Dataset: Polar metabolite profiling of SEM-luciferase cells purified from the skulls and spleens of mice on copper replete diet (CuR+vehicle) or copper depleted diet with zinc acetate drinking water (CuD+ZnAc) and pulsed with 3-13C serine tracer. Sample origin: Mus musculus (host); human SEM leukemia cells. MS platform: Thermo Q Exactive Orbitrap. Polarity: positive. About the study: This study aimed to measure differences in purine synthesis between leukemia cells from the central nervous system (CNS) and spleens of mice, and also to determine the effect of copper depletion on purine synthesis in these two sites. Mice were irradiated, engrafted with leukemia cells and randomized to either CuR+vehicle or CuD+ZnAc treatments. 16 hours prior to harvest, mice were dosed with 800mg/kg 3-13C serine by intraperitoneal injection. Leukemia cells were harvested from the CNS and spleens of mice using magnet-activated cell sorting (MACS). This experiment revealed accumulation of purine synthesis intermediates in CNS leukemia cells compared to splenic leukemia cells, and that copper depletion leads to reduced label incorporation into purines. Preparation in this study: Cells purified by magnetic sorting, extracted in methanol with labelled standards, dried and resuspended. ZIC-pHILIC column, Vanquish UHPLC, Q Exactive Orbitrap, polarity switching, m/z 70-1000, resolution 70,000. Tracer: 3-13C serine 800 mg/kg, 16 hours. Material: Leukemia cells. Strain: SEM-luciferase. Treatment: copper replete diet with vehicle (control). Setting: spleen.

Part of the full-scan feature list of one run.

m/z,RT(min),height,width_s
831.225,11.86,1.8e5,24
153.040,11.86,1.4e5,12
178.070,11.86,1.1e5,29
230.170,11.86,1.0e5,100
198.112,11.86,9.7e4,31
712.472,11.87,2.5e5,32
210.059,11.87,1.8e5,16
98.984,11.87,1.6e5,38
213.014,11.87,1.2e5,12
320.095,11.87,1.1e5,10
378.047,11.89,1.2e6,19
243.020,11.89,1.0e6,17
225.013,11.89,6.4e5,17
383.003,11.89,6.0e5,23
827.724,11.89,5.4e5,17
712.186,11.89,5.1e5,17
283.983,11.89,3.7e5,23
127.038,11.89,3.6e5,19
168.989,11.89,3.5e5,21
829.060,11.89,2.8e5,16
205.153,11.89,2.8e5,21
994.485,11.89,1.8e5,15
398.974,11.89,1.8e5,17
781.171,11.89,1.7e5,13
184.081,11.89,1.6e5,32
207.003,11.89,1.5e5,17
387.012,11.89,1.5e5,9
140.994,11.89,1.5e5,22
295.142,11.89,1.2e5,56
828.893,11.91,3.4e5,21
264.064,11.91,3.2e5,16
705.906,11.91,2.3e5,17
830.475,11.91,1.4e5,13
271.219,11.91,9.6e4,22
828.559,11.93,1.0e6,23
712.329,11.93,3.4e5,34
830.391,11.93,2.0e5,17
527.923,11.93,1.8e5,19
324.045,11.93,1.7e5,15
996.882,11.93,1.6e5,12
358.013,11.93,1.5e5,19
771.901,11.93,1.2e5,13
407.963,11.93,1.1e5,21
505.942,11.95,1.6e6,14
749.919,11.95,3.3e5,13
823.956,11.95,2.3e5,12
823.731,11.95,2.3e5,22
966.952,11.95,2.0e5,9
532.892,11.95,1.6e5,16
845.939,11.95,1.2e5,6
112.050,11.97,7.0e5,15
624.977,11.97,1.9e5,14
219.054,11.97,1.0e5,28
830.558,11.99,2.8e5,24
606.928,11.99,1.7e5,16
210.014,11.99,1.4e5,22
184.066,11.99,1.4e5,25
521.914,11.99,1.1e5,12
154.086,11.99,1.0e5,42
828.726,12.01,6.0e5,20
404.003,12.01,5.7e5,17
362.968,12.01,5.0e5,22
993.282,12.01,3.9e5,14
680.447,12.01,3.8e5,158
824.065,12.01,1.9e5,14
628.032,12.01,1.9e5,12
284.982,12.01,1.8e5,15
181.990,12.01,1.5e5,21
543.924,12.01,1.4e5,12
277.190,12.01,1.0e5,85
400.948,12.01,9.8e4,9
243.959,12.03,5.1e5,20
356.059,12.03,3.3e5,10
663.419,12.03,2.8e5,39
437.067,12.03,2.7e5,69
506.944,12.03,1.7e5,15
326.919,12.03,1.5e5,24
823.397,12.03,1.5e5,15
384.948,12.03,1.3e5,25
546.953,12.03,1.1e5,10
138.049,12.03,1.1e5,14
400.123,12.03,9.8e4,13
288.939,12.05,5.8e5,32
206.053,12.05,4.4e5,21
396.373,12.05,2.8e5,167
364.186,12.05,2.6e5,17
203.061,12.05,1.0e5,91
249.018,12.05,1.0e5,8
298.176,12.07,7.4e5,19
627.167,12.07,5.8e5,15
180.086,12.07,5.7e5,103
823.564,12.07,2.4e5,34
266.043,12.07,2.3e5,9
165.018,12.07,1.2e5,46
267.187,12.07,1.1e5,37
427.062,12.11,1.6e5,14
185.091,12.11,1.1e5,90
428.059,12.13,4.5e5,17
370.995,12.13,2.0e5,19
234.072,12.13,1.6e5,39
228.118,12.13,1.0e5,32
364.686,12.13,9.9e4,9
285.085,12.16,2.7e5,165
176.138,12.20,6.2e5,158
352.987,12.20,3.6e5,14
429.264,12.20,2.6e5,43
457.294,12.20,1.5e5,129
486.033,12.22,5.2e5,13
315.068,12.22,1.8e5,29
252.066,12.22,1.6e5,12
708.482,12.22,1.5e5,38
263.079,12.24,1.6e6,10
407.021,12.24,4.6e5,16
344.033,12.24,4.1e5,12
185.128,12.24,4.1e5,23
288.073,12.24,1.8e5,12
633.127,12.24,1.3e5,7
542.024,12.24,1.1e5,8
245.071,12.24,1.0e5,10
445.952,12.24,9.7e4,52
289.057,12.26,1.3e5,12
640.010,12.26,1.1e5,9
402.066,12.28,1.0e6,15
351.134,12.28,3.3e5,10
214.645,12.28,3.2e5,17
480.069,12.28,1.8e5,17
506.224,12.28,1.2e5,86
364.129,12.30,1.8e5,10
988.504,12.32,2.3e5,13
112.086,12.32,1.5e5,78
142.947,12.32,1.1e5,33
287.242,12.32,1.1e5,84
988.741,12.34,2.0e5,9
119.085,12.36,1.7e5,10
994.285,12.36,1.1e5,10
988.625,12.38,2.0e5,9
614.982,12.40,1.6e5,23
164.920,12.40,1.1e5,15
424.079,12.42,1.6e6,12
310.918,12.42,2.1e5,45
446.057,12.42,1.8e5,9
988.448,12.44,1.4e5,17
118.081,12.45,1.1e5,59
988.388,12.47,1.3e5,10
114.115,12.47,1.2e5,19
179.128,12.49,2.4e5,30
357.233,12.51,1.5e6,27
334.063,12.51,2.5e5,13
618.164,12.51,1.2e5,22
444.283,12.53,1.5e5,132
370.149,12.55,1.2e5,91
723.479,12.55,1.1e5,105
187.180,12.55,1.1e5,171
286.046,12.55,1.0e5,7
191.138,12.57,1.5e6,21
137.070,12.57,1.1e6,56
988.684,12.57,2.1e5,42
446.069,12.57,1.9e5,13
119.085,12.57,1.8e5,20
390.939,12.57,1.8e5,28
442.338,12.57,1.5e5,115
134.100,12.57,1.5e5,24
664.982,12.57,1.1e5,13
150.127,12.57,9.8e4,70
117.073,12.59,2.2e5,28
988.566,12.59,1.5e5,28
583.930,12.59,1.1e5,16
152.053,12.63,1.2e5,13
152.056,12.65,7.0e5,15
711.901,12.65,1.3e5,15
540.990,12.65,1.0e5,8
97.028,12.65,9.7e4,14
656.053,12.67,2.0e5,12
70.065,12.67,1.7e5,31
563.943,12.67,1.6e5,16
586.960,12.67,1.3e5,17
561.921,12.67,1.2e5,17
789.925,12.67,1.1e5,10
115.086,12.69,9.3e5,27
444.006,12.69,6.8e5,22
567.928,12.69,3.9e5,19
255.091,12.69,3.3e5,62
256.999,12.69,2.4e5,12
364.048,12.69,2.3e5,22
274.024,12.69,1.1e5,13
386.073,12.69,1.1e5,13
712.044,12.75,1.4e5,7
744.737,12.77,1.4e5,14
830.892,12.77,1.2e5,29
598.033,12.78,1.2e6,13
581.007,12.78,1.9e5,14
250.032,12.80,1.5e6,16
404.987,12.80,1.0e6,13
422.013,12.80,2.7e5,14
243.152,12.82,2.7e5,17
602.989,12.84,2.9e5,13
599.037,12.84,2.3e5,13
307.065,12.84,1.5e5,27
378.095,12.84,1.0e5,13
309.029,12.86,2.8e5,183
624.971,12.86,1.2e5,9
189.134,12.88,6.8e5,23
744.646,12.88,1.8e5,20
392.985,12.90,1.2e5,15
164.127,12.90,1.1e5,192
366.048,12.92,1.0e6,18
371.003,12.92,3.7e5,18
331.015,12.92,1.8e5,18
744.555,12.98,1.2e5,20
382.111,13.00,1.2e5,92
144.101,13.04,1.7e5,30
119.085,13.08,1.7e5,6
367.075,13.10,1.0e6,177
455.055,13.10,1.2e5,13
164.929,13.10,1.0e5,36
710.618,13.10,1.0e5,11
372.034,13.23,1.2e5,16
114.115,13.25,1.2e5,101
162.008,13.27,1.5e5,134
179.034,13.27,1.1e5,34
164.920,13.29,1.7e5,39
117.113,13.31,1.3e5,72
119.085,13.33,1.8e5,21
128.953,13.39,1.9e5,37
142.938,13.39,1.6e5,41
142.947,13.41,1.5e5,40
216.629,13.41,1.1e5,22
399.122,13.45,1.1e5,98
118.081,13.47,1.0e5,25
325.146,13.51,3.5e5,22
443.279,13.51,3.4e5,68
419.059,13.51,2.0e5,42
463.977,13.51,1.8e5,9
388.003,13.51,1.7e5,26
118.090,13.51,1.1e5,44
275.198,13.51,1.1e5,50
415.251,13.51,9.8e4,16
366.022,13.53,7.3e5,21
487.183,13.53,1.4e5,22
293.088,13.53,9.7e4,7
422.013,13.53,9.6e4,13
712.187,13.54,1.8e5,20
473.235,13.54,1.1e5,166
289.239,13.54,1.0e5,93
710.618,13.54,9.8e4,10
710.187,13.56,5.0e5,7
463.070,13.56,2.2e5,12
177.101,13.56,1.7e5,88
441.109,13.56,1.5e5,9
660.021,13.56,1.5e5,14
413.371,13.56,1.3e5,107
468.360,13.56,9.6e4,132
380.110,13.58,1.6e6,10
339.087,13.58,2.7e5,9
222.036,13.58,2.4e5,12
152.033,13.58,1.9e5,13
383.110,13.58,1.5e5,8
986.174,13.58,1.4e5,5
174.039,13.58,1.3e5,13
299.076,13.58,1.3e5,12
396.177,13.58,1.2e5,35
409.123,13.58,1.1e5,8
643.111,13.58,9.9e4,6
212.053,13.60,1.6e6,12
258.053,13.60,1.5e6,12
160.075,13.60,9.0e5,79
660.138,13.60,5.9e5,9
240.045,13.60,5.3e5,12
687.076,13.60,5.1e5,14
681.068,13.60,3.7e5,10
166.049,13.60,2.8e5,14
176.033,13.60,2.7e5,12
425.117,13.60,2.2e5,10
138.018,13.60,2.1e5,12
156.028,13.60,2.1e5,13
555.113,13.60,2.1e5,15
498.142,13.60,1.9e5,12
184.060,13.60,1.3e5,17
381.995,13.60,1.2e5,20
84.044,13.62,2.4e5,21
952.386,13.62,2.1e5,28
268.037,13.62,1.8e5,13
469.100,13.62,1.3e5,12
150.054,13.62,1.1e5,20
129.018,13.62,1.0e5,10
119.085,13.64,1.8e5,24
367.025,13.64,1.0e5,20
247.178,13.66,7.1e5,23
779.396,13.66,6.8e5,28
780.126,13.66,1.8e5,19
243.037,13.66,9.7e4,101
147.106,13.68,2.2e5,8
476.167,13.68,1.8e5,8
161.078,13.68,1.1e5,83
354.971,13.68,9.9e4,94
952.830,13.70,1.5e5,19
779.760,13.72,6.2e5,30
714.359,13.72,4.9e5,12
779.943,13.72,3.9e5,12
659.867,13.72,2.5e5,26
147.106,13.72,2.5e5,13
659.713,13.72,2.1e5,26
952.718,13.72,1.5e5,23
588.097,13.72,1.2e5,10
84.080,13.76,1.5e6,22
714.693,13.76,1.2e6,31
129.102,13.76,6.9e5,21
779.669,13.76,6.8e5,40
952.497,13.76,2.8e5,22
191.102,13.76,2.7e5,22
779.212,13.76,2.2e5,8
399.122,13.76,2.1e5,24
154.123,13.76,2.0e5,22
112.075,13.76,1.8e5,34
194.084,13.76,1.6e5,28
136.099,13.76,1.1e5,15
714.943,13.78,7.2e5,20
779.851,13.78,3.8e5,26
148.109,13.78,3.0e5,20
780.033,13.78,2.3e5,20
715.193,13.78,2.1e5,10
358.184,13.78,2.1e5,16
303.202,13.78,1.4e5,19
715.111,13.80,3.7e5,6
137.103,13.82,1.6e6,20
714.526,13.82,9.0e5,30
779.487,13.82,5.7e5,35
147.118,13.82,2.6e5,16
257.227,13.82,1.3e5,66
169.094,13.83,4.6e5,20
857.341,13.83,4.1e5,12
710.188,13.83,3.6e5,14
293.208,13.83,1.0e5,10
289.034,13.83,9.8e4,13
714.776,13.85,1.3e6,27
857.140,13.85,2.5e5,17
621.661,13.85,1.1e5,14
779.578,13.87,6.8e5,42
191.076,13.87,6.1e5,16
857.541,13.87,3.4e5,21
659.790,13.87,2.8e5,9
857.741,13.87,1.7e5,23
952.274,13.87,1.2e5,21
714.609,13.89,1.3e6,43
714.860,13.89,9.7e5,36
857.441,13.89,5.2e5,12
715.027,13.89,4.7e5,19
708.479,13.89,1.1e5,25
714.443,13.91,6.9e5,28
779.305,13.91,3.5e5,38
857.240,13.93,2.7e5,12
118.081,13.93,1.0e5,12
617.913,13.95,9.7e4,7
366.048,14.07,3.3e5,21
659.944,14.07,2.4e5,7
371.003,14.07,1.3e5,20
179.034,14.07,1.1e5,64
175.108,14.13,3.0e5,28
709.614,14.15,1.5e5,49
712.186,14.15,1.2e5,20
857.841,14.15,1.2e5,8
621.535,14.17,1.8e5,47
621.661,14.19,1.1e5,15
118.090,14.20,1.2e5,38
175.124,14.22,3.9e5,24
175.110,14.24,7.1e5,26
112.086,14.24,1.2e5,58
175.055,14.26,2.0e5,22
175.134,14.26,1.1e5,19
659.944,14.26,1.1e5,10
933.318,14.26,1.0e5,7
187.131,14.26,9.9e4,15
219.105,14.28,2.2e5,20
117.113,14.28,1.2e5,69
952.718,14.28,1.1e5,10
176.115,14.30,1.4e6,28
158.092,14.30,9.3e5,26
184.123,14.30,6.9e5,26
130.097,14.30,5.1e5,24
219.079,14.30,3.4e5,20
184.129,14.30,3.0e5,23
157.169,14.30,2.5e5,147
185.135,14.30,1.2e5,16
114.102,14.30,1.1e5,24
197.100,14.32,9.0e5,23
179.089,14.32,1.0e5,15
122.084,14.32,9.8e4,32
175.057,14.34,1.8e5,19
708.453,14.34,1.2e5,26
712.187,14.36,1.4e5,14
70.065,14.38,2.9e5,28
138.105,14.38,1.7e5,27
127.097,14.38,1.4e5,21
120.101,14.40,7.1e5,236
428.011,14.40,4.4e5,17
207.107,14.40,1.7e5,19
167.103,14.40,1.3e5,27
253.090,14.40,1.2e5,21
710.475,14.40,1.1e5,55
157.108,14.42,1.6e5,34
